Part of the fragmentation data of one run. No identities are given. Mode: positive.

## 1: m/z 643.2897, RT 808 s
643.2908 100
623.2960 5
569.0632 5
567.2650 7
505.1280 6
475.2761 6
422.0542 7
415.2094 5
394.3356 5
287.0470 6
243.9913 5
151.0994 5
148.9957 5
138.0554 9

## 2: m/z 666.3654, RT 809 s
623.3111 19
622.3138 50
621.3095 100
565.2458 20
510.1945 25
509.1798 58
453.1212 14
433.1548 18
335.1763 13
297.1212 14
279.1146 26
271.2020 29
223.0508 32
215.1407 13

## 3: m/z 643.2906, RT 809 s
643.2935 100
451.1617 7
381.0293 11
274.1487 7
255.2238 7
236.9940 8
236.9420 9
235.0567 7
203.1523 8
203.0248 8
201.1683 10
186.0776 7
161.1369 8
131.0900 7

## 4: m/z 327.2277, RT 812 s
327.2293 100
325.3305 13
325.2231 19
284.2932 13
280.1915 11
243.8813 21
236.8931 11
213.1691 11
192.8868 11
182.8838 11
166.0981 13
142.1208 13
133.9664 10
126.9668 15

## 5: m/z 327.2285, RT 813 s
327.2289 100
325.3327 14
284.2966 22
283.2170 13
261.8922 17
243.8775 17
238.8772 16
220.8701 12
215.8883 14
186.2214 24
181.0792 12
147.0852 12
145.0409 13
115.9609 12

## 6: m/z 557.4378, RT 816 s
557.4373 100
554.1037 5
381.2083 6
327.1977 5
310.8251 6
298.2822 8
297.0373 8
207.2069 6
185.1597 5
177.1687 5
163.1442 5
145.1008 5
131.0742 6
67.8913 6

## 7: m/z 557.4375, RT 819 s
557.4380 100
513.3057 7
510.4589 7
509.2605 7
351.1947 8
258.2529 8
247.2351 7
239.0089 9
238.1584 8
211.0847 8
206.1581 7
171.1331 8
150.9823 9
124.1234 8

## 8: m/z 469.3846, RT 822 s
469.3836 100
467.5343 9
466.5401 5
430.3138 4
408.2793 3
368.4006 3
286.1346 3
283.2168 4
213.0989 4
199.0702 3
178.1299 4
171.0285 3
115.0133 3
113.0013 3

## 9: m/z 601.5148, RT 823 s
601.5158 100
535.6962 6
389.1853 5
320.2605 8
319.2601 16
313.2683 5
305.2488 7
302.8165 6
278.2148 5
233.1993 5
176.9908 5
122.1007 5
115.8741 6
113.9012 6

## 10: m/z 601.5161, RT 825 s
601.5163 100
599.0767 7
431.4253 7
366.2567 7
320.2607 7
319.2607 11
315.2884 7
305.2427 20
291.2286 7
223.0559 8
159.1174 8
144.0851 8
135.1194 8
117.9937 7

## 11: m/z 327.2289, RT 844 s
327.2310 100
325.2148 23
324.3312 11
312.3268 11
261.8956 10
247.2375 11
233.8947 17
216.9353 11
208.9014 11
203.1440 16
171.0837 10
167.0287 14
149.0250 11
135.1240 13

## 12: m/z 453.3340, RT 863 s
441.4162 7
436.2321 6
364.3537 6
343.3680 7
342.2970 6
341.3059 13
269.2803 6
253.0821 6
191.1044 6
189.0342 9
188.0355 21
187.0833 7
187.0358 100
159.0372 8

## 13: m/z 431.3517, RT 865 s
429.3699 23
205.1230 31
203.1056 19
191.1055 30
181.0823 21
179.1093 23
177.0903 23
167.0714 59
166.0944 23
165.0905 100
165.0558 37
163.1053 40
151.0744 23
149.0945 23

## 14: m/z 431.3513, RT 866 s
429.3691 20
221.1104 12
207.0985 12
205.1221 18
203.1101 13
192.1104 16
187.1122 13
177.0901 21
167.0698 30
166.0932 14
165.0909 100
163.1104 12
151.0767 19
149.0983 15

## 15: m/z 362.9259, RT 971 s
360.1608 11
293.2121 9
245.1317 10
244.2394 10
228.9570 13
226.9510 60
213.1136 9
166.0792 9
161.0207 11
158.9640 100
158.0706 10
156.0950 9
137.0878 12
111.0574 11

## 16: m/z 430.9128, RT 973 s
327.1898 7
294.9395 7
245.0166 8
229.0051 6
227.1229 6
227.0121 7
226.9527 78
185.8930 8
184.8925 16
163.0956 7
161.0257 9
158.9633 100
158.1156 7
90.9800 8

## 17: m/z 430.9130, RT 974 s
411.3544 7
317.1258 6
294.0401 6
264.9526 7
250.8918 7
226.9527 41
201.1163 6
167.0054 7
164.0797 7
161.1256 7
158.9943 7
158.9641 100
133.0821 7
90.9751 29

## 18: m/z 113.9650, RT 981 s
108.0659 46
103.9625 53
102.9530 36
100.9579 100
99.9666 45
99.9497 84
98.9635 52
97.9360 34
96.9628 29

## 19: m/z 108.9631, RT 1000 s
98.9607 84
97.9337 100
96.9687 81
95.9562 90
90.9049 75
89.9390 67

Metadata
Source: Homo sapiens
Mass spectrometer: maXis
Study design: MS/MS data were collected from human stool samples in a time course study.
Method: maXis instrument, MS/MS
Material: stool
Data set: Human Stool Study from Human Stool
